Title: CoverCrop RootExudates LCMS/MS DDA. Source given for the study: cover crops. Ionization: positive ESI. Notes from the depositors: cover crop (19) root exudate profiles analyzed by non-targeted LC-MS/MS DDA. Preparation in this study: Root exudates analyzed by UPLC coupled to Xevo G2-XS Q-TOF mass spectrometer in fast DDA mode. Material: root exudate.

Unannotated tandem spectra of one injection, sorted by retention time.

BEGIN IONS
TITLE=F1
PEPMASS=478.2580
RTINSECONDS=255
89.0568 45
98.0652 43
124.0110 29
170.0465 27
175.0636 26
176.1004 27
222.0831 33
247.1249 24
251.1422 24
257.1451 42
273.1083 31
277.0991 24
278.1071 25
288.0668 24
317.1347 27
324.0880 30
325.0973 25
329.0922 24
332.2322 24
335.0651 100
414.8895 28
421.2279 25
424.1368 27
436.1072 27
453.3097 24
460.2845 85
461.2582 30
474.2588 35
END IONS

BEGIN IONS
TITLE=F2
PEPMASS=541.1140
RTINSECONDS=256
379.0813 100
380.0905 20
END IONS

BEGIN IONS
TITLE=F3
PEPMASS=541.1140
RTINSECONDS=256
379.0829 100
380.0840 21
476.8242 7
END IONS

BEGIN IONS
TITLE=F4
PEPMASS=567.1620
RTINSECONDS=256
117.0718 41
140.0628 52
152.9926 70
157.1015 100
167.0792 45
215.0994 45
266.1146 41
316.2153 41
319.0764 41
345.1821 45
359.1204 45
402.9988 66
416.0919 55
416.8815 57
423.2491 48
438.2733 57
442.0244 45
449.3132 48
487.3256 82
490.0640 55
490.9438 48
494.1571 55
522.3276 41
537.2512 45
549.2375 48
550.2305 43
END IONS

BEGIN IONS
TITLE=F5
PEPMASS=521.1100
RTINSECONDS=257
140.0681 62
173.0772 38
177.1007 43
203.0899 45
206.0223 38
207.0986 100
237.1198 42
241.1385 76
251.0533 49
251.1538 51
253.0231 62
273.0695 36
298.0893 45
310.0518 42
360.1518 51
360.2419 45
365.1181 40
389.0586 38
394.2057 64
395.2165 42
397.1750 89
413.0437 51
413.1811 36
437.8134 47
449.2362 60
449.3623 49
454.1639 45
458.0908 74
END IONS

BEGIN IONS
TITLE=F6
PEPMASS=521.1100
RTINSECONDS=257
77.0361 42
86.0969 58
167.0794 39
177.1382 81
198.1125 47
205.0452 42
243.1908 40
250.0088 46
251.0940 39
256.1152 39
272.0663 47
297.0992 44
306.1740 42
319.1325 42
322.1137 74
368.1956 39
376.1065 39
408.9433 58
412.2554 37
439.0399 100
445.2014 54
458.0739 42
458.0851 88
459.0049 46
461.2080 44
476.3151 37
481.1562 42
491.1408 39
END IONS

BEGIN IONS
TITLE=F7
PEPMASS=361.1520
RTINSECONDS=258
122.0665 41
126.0651 35
138.0884 44
144.0384 48
146.0308 33
148.9673 56
160.0870 100
161.0314 33
176.9655 36
187.0841 36
189.9804 39
201.9783 35
204.9610 36
204.9981 53
216.1353 39
218.0873 36
220.9526 58
234.0089 36
247.1489 42
261.1422 77
306.1721 41
320.1196 36
321.1430 42
323.0544 65
341.2513 48
345.2664 52
350.9641 50
361.1505 76
END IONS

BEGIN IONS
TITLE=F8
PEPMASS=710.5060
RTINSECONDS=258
69.0375 13
241.2068 14
303.1550 13
338.0651 13
349.1651 17
354.2368 20
393.0437 16
408.1599 13
429.0582 34
430.0757 14
453.3286 13
467.3282 100
487.1096 36
526.5904 23
531.0037 13
536.3203 19
540.0233 20
579.3808 29
583.1000 14
584.2445 13
628.0818 14
648.3320 14
663.9907 14
669.1272 14
692.7032 25
693.4431 22
693.4854 22
694.1862 19
END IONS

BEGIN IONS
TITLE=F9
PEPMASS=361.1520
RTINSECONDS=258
95.0431 22
123.0476 35
124.0236 33
135.0520 25
139.9829 19
147.9853 58
149.0207 30
153.0325 35
176.9612 26
201.0723 20
213.1191 32
215.0772 20
220.0912 26
220.9619 100
239.0724 18
244.0993 25
246.9715 31
247.1434 19
252.1180 38
261.1082 19
279.0562 22
280.1230 18
282.1768 22
303.9709 18
321.1139 32
345.2451 33
345.2600 22
345.2789 37
END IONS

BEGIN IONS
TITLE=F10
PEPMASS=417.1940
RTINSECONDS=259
115.0882 7
131.0469 6
133.1017 5
181.0551 6
191.1334 7
193.9081 5
205.1270 7
220.1279 5
228.1482 13
228.1587 6
236.9973 5
237.1502 5
237.1613 24
246.1511 6
255.1713 100
256.1759 31
295.2049 8
301.0910 9
303.1991 6
331.0903 7
335.2226 10
354.9478 7
357.1909 5
365.6698 9
374.7319 6
377.1832 5
399.1130 5
400.0400 7
END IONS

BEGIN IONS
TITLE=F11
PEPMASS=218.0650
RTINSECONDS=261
77.0402 43
95.0301 47
112.0796 45
116.0661 47
129.0661 38
131.0806 55
132.0310 49
137.0405 45
146.1116 38
147.0744 38
165.0645 38
168.0323 38
175.0640 43
175.1326 72
175.1417 43
191.0743 74
201.0592 92
202.0740 100
204.0805 43
END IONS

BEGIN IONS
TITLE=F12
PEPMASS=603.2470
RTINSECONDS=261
140.0794 7
364.1606 5
372.0569 5
409.8924 4
421.0088 6
523.1647 5
531.2614 40
531.2736 100
531.3051 5
532.2840 22
585.2288 5
603.2464 12
END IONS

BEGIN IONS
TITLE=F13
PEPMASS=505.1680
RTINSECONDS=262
70.0667 8
82.0272 8
120.0205 28
147.0484 8
174.0339 8
184.0796 7
185.0443 8
189.0968 8
205.0618 9
226.1991 8
228.0642 7
284.1636 6
305.0262 21
311.0892 6
315.1367 7
319.1294 8
373.1180 7
376.9619 7
391.3152 9
402.1986 7
405.1763 12
407.0522 8
429.1089 7
443.1932 17
461.2022 100
462.1920 14
476.3338 11
490.8302 7
END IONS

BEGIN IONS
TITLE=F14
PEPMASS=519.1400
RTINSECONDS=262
112.0457 6
173.0769 5
205.0508 22
217.0257 5
225.0981 4
229.0569 5
243.0694 4
264.0926 5
272.1388 8
282.0445 5
289.1701 8
297.0858 41
298.0827 5
333.0951 6
339.0894 7
348.9947 4
357.1109 100
358.1141 25
358.3249 5
359.1036 5
367.1501 4
370.6528 4
397.2390 5
433.1150 7
442.8006 5
459.1487 6
484.2860 4
489.8323 4
END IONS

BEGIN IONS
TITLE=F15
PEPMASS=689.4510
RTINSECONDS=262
83.0580 7
243.0349 3
246.1223 12
348.9474 9
376.1199 7
379.0709 3
411.1850 5
433.9631 3
437.4381 6
443.2430 6
452.1061 3
461.4419 4
478.2982 4
486.1709 4
496.9727 3
508.5814 4
531.2112 4
563.0440 3
584.5105 4
597.1628 4
601.0409 5
632.2788 6
645.1843 6
653.8347 8
654.2647 4
672.3300 4
675.0559 3
689.4592 100
END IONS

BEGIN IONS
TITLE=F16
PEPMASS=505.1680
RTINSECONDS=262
191.0759 23
193.1031 33
209.0361 10
218.1589 9
227.0518 8
249.9683 11
260.1059 11
293.0918 17
301.0320 9
314.0980 12
315.1461 14
317.0008 8
317.0843 10
359.1303 10
376.1575 7
385.0074 7
401.2011 10
419.0210 8
419.1863 30
427.1684 14
432.7841 7
433.1730 18
449.3160 7
461.1985 100
461.2219 10
462.2065 36
462.2295 8
477.2878 7
END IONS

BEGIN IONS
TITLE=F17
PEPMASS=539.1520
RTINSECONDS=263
89.0604 8
97.0294 9
207.0710 7
226.9713 15
253.0282 8
265.1077 12
286.0638 16
311.1800 8
314.2120 8
324.1351 9
331.1330 9
337.9892 9
356.1110 10
371.1665 8
381.9731 7
387.1487 7
393.1314 13
395.1346 7
398.1691 7
408.1770 12
416.1821 8
421.2422 7
431.7449 7
440.1472 15
495.1894 100
496.1912 20
505.1574 8
522.3647 8
END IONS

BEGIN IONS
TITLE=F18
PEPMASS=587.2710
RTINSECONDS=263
141.0954 34
145.9644 40
203.1060 24
230.1225 43
234.0859 37
238.1311 28
240.0828 100
245.1239 24
252.0505 38
275.0592 29
282.1513 33
299.1841 33
313.1334 33
315.1268 33
347.0374 26
359.0241 24
383.0721 30
395.1389 38
417.1577 33
424.8692 33
438.3530 29
478.7357 27
507.2122 24
514.7297 28
526.1264 34
542.2974 35
570.8365 100
579.8041 29
END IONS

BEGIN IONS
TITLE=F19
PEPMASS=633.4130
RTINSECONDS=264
96.0845 36
176.1065 32
281.1089 35
285.0266 32
298.1798 57
310.1272 44
311.1795 33
321.1363 57
382.2687 45
391.1768 28
393.2636 52
448.0570 29
462.0176 29
471.1171 28
484.1842 100
487.2542 60
490.1720 28
518.3406 57
539.8212 28
547.7968 39
550.3140 43
564.3789 29
571.3040 39
587.6161 60
588.3904 29
604.3834 57
615.3874 28
616.3383 40
END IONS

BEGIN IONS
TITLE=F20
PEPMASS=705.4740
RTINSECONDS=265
99.0441 52
184.9868 57
362.7048 39
386.1149 39
397.1732 76
402.3615 54
414.1174 39
419.8330 63
428.0848 100
447.1747 52
457.1229 57
513.9405 85
517.2525 39
543.1745 50
587.1399 43
590.8886 65
606.2805 59
624.7736 43
633.1115 41
633.3595 48
639.5134 54
656.6873 39
662.2836 54
687.2242 43
688.1707 43
END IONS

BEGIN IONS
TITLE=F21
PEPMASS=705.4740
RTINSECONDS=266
85.0247 3
99.9893 3
131.0548 3
174.0616 3
228.1179 4
242.1490 15
279.1384 4
297.1212 3
331.1714 3
380.1883 3
387.9750 3
435.1534 5
483.0741 4
493.2016 4
500.1867 3
565.7001 4
574.3152 3
581.5869 3
586.2341 3
590.1810 3
600.6888 9
605.2372 3
618.8198 3
622.6780 4
624.2418 3
691.3605 3
692.2208 3
705.4839 100
END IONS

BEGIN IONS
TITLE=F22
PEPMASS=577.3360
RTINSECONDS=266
99.0501 77
133.0836 38
147.0848 38
194.1234 40
203.1198 75
227.0644 40
249.0410 44
271.1146 45
289.0975 38
310.1746 44
350.1746 37
370.2032 100
389.0943 44
398.1650 58
401.1836 41
432.3109 71
451.1478 42
454.1334 38
459.8701 53
478.6864 36
491.0714 37
516.2708 41
519.2671 45
534.3461 49
534.7211 40
541.8560 37
552.3528 38
560.3218 53
END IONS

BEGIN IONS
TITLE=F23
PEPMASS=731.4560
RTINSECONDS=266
124.9168 3
228.0747 4
322.8210 4
349.1422 3
373.1595 4
373.9778 3
391.0960 3
405.0641 4
522.3215 3
541.6815 4
543.0266 3
569.8011 3
571.1998 3
574.1944 3
574.3840 3
594.6673 6
600.2243 3
605.3046 10
618.1968 4
621.9592 4
623.7181 3
635.6992 5
650.1942 3
691.3625 3
696.0490 3
705.3905 4
707.8379 19
731.4662 100
END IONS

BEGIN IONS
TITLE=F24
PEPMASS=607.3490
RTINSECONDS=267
89.0611 38
143.1051 25
158.0936 33
210.1435 25
231.1058 28
242.1581 25
255.2074 24
295.1588 59
305.1713 29
319.0820 44
347.1356 24
355.1322 32
365.0857 31
367.2293 27
414.6612 100
432.3491 29
434.1899 26
436.3141 25
445.1997 25
463.1015 32
480.1275 47
480.7508 26
481.3149 40
494.3364 69
544.3006 56
547.2969 26
567.1932 45
575.2394 42
END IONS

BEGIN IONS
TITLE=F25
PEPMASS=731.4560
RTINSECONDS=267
128.0809 36
145.0435 46
197.0426 45
249.1552 41
287.0933 34
326.0685 50
341.0990 32
383.1469 34
386.1476 36
398.2808 37
441.0592 41
457.8965 36
467.2230 37
493.2687 86
511.1083 37
525.3884 34
529.1237 36
539.1620 45
559.6485 37
561.1801 100
569.3417 86
591.9232 48
615.2047 37
641.2950 36
645.6314 41
687.2411 36
696.2124 43
714.3269 34
END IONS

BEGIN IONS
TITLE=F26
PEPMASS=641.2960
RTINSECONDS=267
160.1254 7
204.0917 5
214.0855 8
230.1201 5
274.9322 5
308.1325 5
328.1147 6
336.2244 6
345.1567 5
351.1712 5
352.1874 6
375.0768 5
404.2207 5
415.7600 7
464.0999 5
486.2908 5
539.2665 5
551.8608 5
559.9378 5
564.0972 6
568.2255 6
594.9954 5
596.2559 6
607.1522 9
615.7266 5
624.3997 16
632.3045 6
641.2920 100
END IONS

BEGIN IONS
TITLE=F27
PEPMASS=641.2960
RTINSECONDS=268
133.0863 4
215.0982 4
258.1164 5
311.1769 8
352.1812 4
361.1955 6
369.1371 4
373.7261 13
382.2422 4
383.3095 5
389.1738 6
395.2013 4
448.8459 5
470.1011 6
484.0768 5
500.0197 8
502.0158 18
512.0920 5
544.6719 5
556.2791 5
562.0905 5
564.6610 5
577.1726 4
584.0443 5
605.1768 4
611.1988 4
624.3825 4
641.2943 100
END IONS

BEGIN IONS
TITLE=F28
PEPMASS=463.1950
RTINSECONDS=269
145.0284 14
149.0777 14
154.1299 22
220.1724 10
231.0760 16
246.1030 12
261.1098 11
265.1055 10
279.1499 12
291.1659 13
317.1635 10
321.1346 11
329.1649 10
334.1722 26
337.2079 17
364.0333 14
364.1624 14
373.1586 24
384.9879 14
396.0724 12
404.0970 31
410.2694 20
414.8041 11
416.2002 12
419.2385 14
446.1918 13
449.1948 13
463.1956 100
END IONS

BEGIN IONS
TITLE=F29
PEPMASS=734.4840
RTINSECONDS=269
207.1518 5
210.1704 6
237.0734 6
267.1800 10
279.1678 4
288.0324 4
326.0736 5
335.0787 4
350.9358 12
406.1604 4
407.1678 8
418.2522 5
446.1123 4
449.3157 5
459.2908 4
468.2466 4
593.2535 4
603.7039 4
612.9830 6
636.8025 5
651.1486 5
689.1950 4
691.6766 6
706.6545 6
716.3194 5
716.3620 4
718.2812 10
734.4858 100
END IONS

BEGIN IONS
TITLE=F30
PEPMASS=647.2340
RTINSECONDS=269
89.0614 6
235.0940 6
357.1680 6
368.0841 9
380.0932 5
387.1142 13
405.1483 6
412.9412 5
413.1494 9
413.9882 22
443.5048 7
449.1758 10
469.2374 5
494.2146 6
496.2134 6
528.0010 5
535.0165 5
566.0190 10
575.2863 55
575.3077 100
575.8797 6
576.3257 23
581.1644 6
606.2517 6
638.2133 5
639.2939 6
END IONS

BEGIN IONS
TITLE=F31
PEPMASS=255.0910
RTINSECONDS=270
83.0686 33
95.0870 24
111.0035 20
119.0466 20
122.9822 22
124.1246 27
149.0965 30
150.0290 29
152.9821 23
158.0905 43
158.0991 100
172.0946 21
172.9930 21
173.1056 25
184.1077 21
184.9531 37
195.1066 25
197.1151 29
198.1324 27
200.0458 21
203.0379 22
223.0034 21
224.1460 22
227.0785 46
238.0538 46
238.1691 35
240.1338 48
245.0078 37
END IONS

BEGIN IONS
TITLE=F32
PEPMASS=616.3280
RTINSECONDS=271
121.0971 19
126.0532 29
173.0993 41
179.0848 20
205.0438 22
205.0510 27
243.1306 19
261.0998 18
285.2503 19
291.0765 22
301.0773 39
321.0966 100
361.2114 22
404.0298 21
415.0399 19
433.1844 19
449.1895 23
462.2622 24
469.1116 20
501.2296 19
519.2468 19
529.3792 54
540.2850 41
541.1631 24
552.1041 20
557.9813 20
569.9915 27
587.1746 38
END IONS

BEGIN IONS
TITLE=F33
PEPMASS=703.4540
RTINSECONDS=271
111.0315 39
207.0591 49
283.1136 37
299.1485 35
323.1060 49
333.1347 39
359.0655 41
363.1492 35
406.1330 37
430.9934 47
470.1390 35
475.0247 67
492.1490 35
500.9292 39
505.2970 37
518.2042 47
523.0325 49
528.3133 61
541.5950 71
565.1619 35
631.2527 41
642.4393 45
660.1434 100
664.0480 35
695.8871 43
END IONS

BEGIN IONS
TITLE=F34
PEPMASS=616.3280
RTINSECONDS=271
163.0897 36
177.1107 29
205.0409 31
205.0525 51
222.0530 54
237.0246 34
296.0573 36
301.0599 29
321.1104 31
344.1987 56
360.0728 33
426.7007 38
460.1829 33
461.2764 100
492.9374 34
535.1617 29
539.1000 59
541.4128 36
545.2436 39
552.2657 29
555.2637 29
556.7739 70
559.1628 29
559.8008 39
570.2090 48
585.2856 46
605.3664 36
END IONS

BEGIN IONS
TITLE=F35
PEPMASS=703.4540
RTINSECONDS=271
103.0367 9
184.1241 10
323.1207 10
350.0694 8
351.1184 14
390.1705 8
412.9716 9
424.2145 9
426.2415 12
469.1485 14
473.7350 10
484.9818 8
487.2785 12
501.3907 12
502.2455 12
532.1354 11
545.3356 12
560.1494 10
567.7217 10
578.0043 8
594.8521 10
625.2252 12
628.2958 12
631.3381 12
637.9636 9
659.2184 19
664.0934 11
703.4537 100
END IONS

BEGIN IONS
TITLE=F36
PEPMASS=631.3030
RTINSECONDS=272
109.0271 8
131.0731 9
165.0609 11
209.0712 9
272.2065 10
275.9017 13
308.1033 10
327.1963 10
351.1863 10
390.1065 12
409.3067 9
415.0671 9
421.2785 15
429.0707 9
430.1564 10
438.7581 11
444.0376 8
445.1313 9
487.2538 12
544.7439 20
547.1967 13
555.1518 13
585.1296 8
585.1917 9
592.7655 9
601.4123 9
602.6403 18
631.3076 100
END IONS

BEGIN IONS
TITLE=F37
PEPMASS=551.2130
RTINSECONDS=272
166.1127 30
181.0528 36
186.0882 28
191.0743 60
209.1600 33
226.1972 36
228.1578 61
263.1303 28
307.0916 100
324.2749 30
342.1691 30
348.9365 28
361.9272 34
364.1885 70
392.1183 36
394.2207 30
397.0332 36
397.1856 73
400.2300 42
425.3134 30
437.0703 33
441.0497 30
450.1037 30
453.0279 37
465.8274 39
489.2424 40
494.2204 30
513.7546 31
END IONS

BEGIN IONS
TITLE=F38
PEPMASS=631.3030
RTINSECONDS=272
132.0698 48
177.1171 42
271.9965 36
276.1181 50
330.1339 44
333.1124 80
354.1856 36
407.1548 36
408.0490 44
421.0141 100
428.1342 66
434.2431 40
464.7836 42
496.3318 38
519.3182 40
520.6291 50
530.1558 50
533.8499 40
547.1658 48
565.9670 40
570.2408 40
575.2220 40
585.1541 64
585.2784 98
597.2000 50
614.0576 40
614.2520 60
621.2703 96
END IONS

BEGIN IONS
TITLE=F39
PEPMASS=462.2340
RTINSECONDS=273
113.1062 44
138.0617 38
214.2049 29
231.0834 32
231.1694 37
281.1061 57
283.7154 41
308.2310 43
318.0925 51
318.2180 32
319.1076 81
330.1019 29
333.7686 37
334.2197 47
336.2282 31
347.0938 37
354.2370 35
355.1720 40
358.1091 29
362.3633 46
372.2100 32
380.0395 71
389.8117 34
420.2036 53
431.2251 32
433.1042 100
439.7008 37
446.1669 62
END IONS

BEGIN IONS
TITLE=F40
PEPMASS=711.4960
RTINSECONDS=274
149.0378 5
167.0697 7
227.1692 5
255.1235 5
284.1055 10
351.2413 14
413.2689 8
435.1454 5
454.3404 5
470.3666 5
470.3873 5
471.3546 5
499.1105 6
527.2741 5
530.7493 5
556.0781 7
580.4062 10
584.4472 5
585.2239 5
590.3495 5
614.5556 6
667.3208 5
692.2861 6
693.4991 6
694.4761 5
694.8145 9
698.5260 5
711.5053 100
END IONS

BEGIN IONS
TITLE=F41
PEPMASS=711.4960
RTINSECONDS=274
241.0769 10
259.1720 5
303.1618 5
341.2515 12
355.1611 5
358.7783 8
392.1387 5
396.0926 8
436.3139 7
439.8937 11
457.9410 5
461.0420 10
467.3146 6
472.3161 6
472.3644 11
501.1021 7
545.1639 6
564.3881 7
567.3973 7
586.2217 5
597.3331 8
617.1310 6
633.4857 6
680.3163 9
693.3160 6
694.4852 6
700.0187 5
711.4991 100
END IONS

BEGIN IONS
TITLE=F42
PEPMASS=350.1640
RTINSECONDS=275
120.0833 8
130.0686 5
132.0822 4
195.1214 5
268.1707 7
286.1821 100
287.1748 5
287.1861 10
287.2068 5
304.1847 24
304.1979 23
305.1920 7
307.1491 9
END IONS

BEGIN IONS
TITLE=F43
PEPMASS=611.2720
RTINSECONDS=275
69.0698 16
97.0388 44
112.0576 54
209.0669 17
281.2368 20
287.1263 18
298.0725 24
311.1873 100
323.1349 17
323.6503 24
339.0271 21
387.1111 16
401.0704 21
412.2516 17
432.9987 22
462.1588 24
467.3746 27
468.0373 23
490.1908 26
493.0353 17
498.2026 21
516.6005 17
528.2864 18
531.1169 17
565.2150 18
566.2640 19
593.8492 31
595.4392 24
END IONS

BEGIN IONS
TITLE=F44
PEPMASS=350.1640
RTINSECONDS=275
79.0531 8
120.0846 9
134.0998 7
153.1050 4
171.0848 5
221.0864 7
229.0615 7
229.1665 4
245.1040 4
258.1878 12
263.1237 5
268.1699 11
268.1867 5
277.1036 7
286.1770 100
286.1972 11
287.1145 10
287.1913 6
293.1359 8
293.1472 9
304.1609 7
304.1863 22
304.1995 13
305.2015 16
311.0537 4
315.1703 7
333.1303 5
333.1741 23
END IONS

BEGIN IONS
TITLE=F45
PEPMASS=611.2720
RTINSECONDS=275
132.1104 30
204.1267 37
242.0175 30
254.2001 26
262.0981 26
270.9099 25
289.0936 25
309.1070 27
311.1826 96
313.1083 27
318.0728 26
323.1429 26
328.1510 37
339.1834 23
344.8162 25
355.0754 30
443.1295 37
452.1419 33
497.1485 35
515.1812 49
525.2433 28
534.3464 100
553.8540 28
567.1768 46
592.3190 33
593.3731 38
594.2633 26
596.2247 24
END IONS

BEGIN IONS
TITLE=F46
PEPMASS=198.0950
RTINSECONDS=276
65.0359 21
72.9900 38
91.0502 17
93.0356 22
94.9600 19
98.0228 15
103.0547 15
115.9492 17
115.9669 21
116.9713 31
116.9820 29
118.0544 21
120.9512 16
120.9691 21
121.0350 15
121.1002 17
128.0680 100
129.0710 16
153.0686 19
155.0544 17
156.0941 16
170.0976 17
182.0948 31
184.0855 19
184.0957 30
184.1146 21
185.1212 34
196.1149 52
END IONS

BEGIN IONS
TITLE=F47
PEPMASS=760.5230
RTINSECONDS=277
226.1097 5
243.1961 3
301.1110 4
455.2291 4
471.0461 3
500.5610 8
538.1886 4
566.2246 7
584.6749 3
589.0870 3
599.9796 3
609.1925 3
619.3206 3
632.2866 3
645.0914 4
671.8264 5
672.7687 3
675.0822 23
679.0673 5
689.9929 4
714.8408 3
725.8231 5
734.2036 3
737.7740 4
738.7633 4
743.2897 4
752.5136 4
760.5208 100
END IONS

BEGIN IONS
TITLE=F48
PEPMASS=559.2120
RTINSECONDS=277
137.0587 45
187.1139 40
230.1115 28
234.0970 26
249.1690 23
254.1255 100
261.0329 34
263.0981 76
266.1581 41
312.0533 32
322.1848 37
328.9732 30
348.1494 84
403.0165 28
406.1884 30
406.2690 24
448.1219 33
453.1549 23
453.1854 24
491.3160 39
496.1176 82
502.9922 35
505.2064 46
518.3115 38
523.3358 24
524.1212 27
541.2613 37
542.2308 30
END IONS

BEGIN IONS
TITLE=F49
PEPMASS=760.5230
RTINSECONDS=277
129.1070 27
231.0651 22
265.9503 31
284.0508 26
288.1331 22
303.0276 33
312.1440 25
360.9618 25
372.0201 58
426.8993 22
439.9973 26
454.2198 22
469.3004 100
484.0066 43
525.0820 42
525.3454 28
582.2333 23
603.9718 28
642.1963 31
675.1395 26
677.0565 25
677.2374 25
690.3691 52
692.3063 27
705.1182 30
716.1871 23
734.4819 25
743.2996 22
END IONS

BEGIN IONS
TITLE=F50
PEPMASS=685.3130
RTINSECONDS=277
108.0537 7
129.0785 11
331.1111 10
377.1944 12
393.3474 7
421.1031 8
458.1833 8
490.7835 26
504.0337 12
518.3691 14
528.1107 7
571.2289 7
586.7081 8
589.2053 27
590.0294 8
597.3032 8
609.6962 9
621.9482 8
635.3685 8
642.2946 23
644.3062 9
649.3175 7
654.1926 8
663.8864 11
668.1978 9
669.2165 8
671.9490 55
685.3113 100
END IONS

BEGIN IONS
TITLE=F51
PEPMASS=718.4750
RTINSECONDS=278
171.0319 12
229.1689 15
245.1148 18
288.1899 14
314.2004 16
342.2497 19
359.1599 12
397.2676 17
413.9298 12
425.0899 16
472.2790 13
482.0539 14
491.1484 13
506.3478 12
539.2554 16
545.8896 14
566.2739 33
572.0605 12
589.5247 12
590.6212 13
601.3937 12
619.0746 12
632.3124 15
648.3955 24
673.3179 13
682.2775 13
702.3779 12
718.4669 100
END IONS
